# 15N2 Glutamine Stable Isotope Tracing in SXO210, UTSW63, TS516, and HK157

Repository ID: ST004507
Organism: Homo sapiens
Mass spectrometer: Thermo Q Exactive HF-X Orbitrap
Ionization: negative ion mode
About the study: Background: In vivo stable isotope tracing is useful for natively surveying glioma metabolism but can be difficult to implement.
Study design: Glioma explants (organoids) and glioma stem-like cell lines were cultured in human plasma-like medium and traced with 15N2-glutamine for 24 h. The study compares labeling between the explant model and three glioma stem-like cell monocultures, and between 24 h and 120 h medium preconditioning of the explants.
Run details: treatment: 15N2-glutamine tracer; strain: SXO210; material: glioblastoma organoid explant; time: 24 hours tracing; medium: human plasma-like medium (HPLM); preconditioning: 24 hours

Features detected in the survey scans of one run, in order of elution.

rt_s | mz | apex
137 | 664.420 | 1.8e5
137 | 271.228 | 1.6e5
137 | 135.045 | 1.4e5
137 | 311.113 | 1.4e5
137 | 791.555 | 1.3e5
137 | 165.016 | 1.3e5
137 | 124.007 | 1.2e5
137 | 371.244 | 1.2e5
137 | 760.513 | 1.1e5
137 | 509.296 | 1.1e5
137 | 673.482 | 1.1e5
137 | 135.029 | 1.0e5
138 | 285.126 | 7.2e5
138 | 165.058 | 5.3e5
138 | 143.035 | 4.2e5
138 | 599.320 | 2.7e5
138 | 104.017 | 1.9e5
138 | 152.072 | 1.8e5
138 | 296.065 | 1.6e5
138 | 619.289 | 1.4e5
138 | 102.056 | 9.3e4
139 | 787.533 | 2.9e5
139 | 135.974 | 2.9e5
139 | 122.072 | 1.2e5
139 | 844.607 | 1.2e5
139 | 224.093 | 1.1e5
139 | 864.574 | 9.8e4
139 | 670.519 | 9.1e4
139 | 87.729 | 7.1e4
140 | 224.165 | 2.5e5
140 | 843.596 | 8.4e4
140 | 774.528 | 7.9e4
140 | 163.100 | 7.0e4
142 | 837.549 | 4.6e5
142 | 321.220 | 3.5e5
142 | 80.012 | 2.5e5
142 | 156.895 | 1.2e5
142 | 160.892 | 1.2e5
142 | 88.040 | 1.0e5
142 | 137.937 | 9.3e4
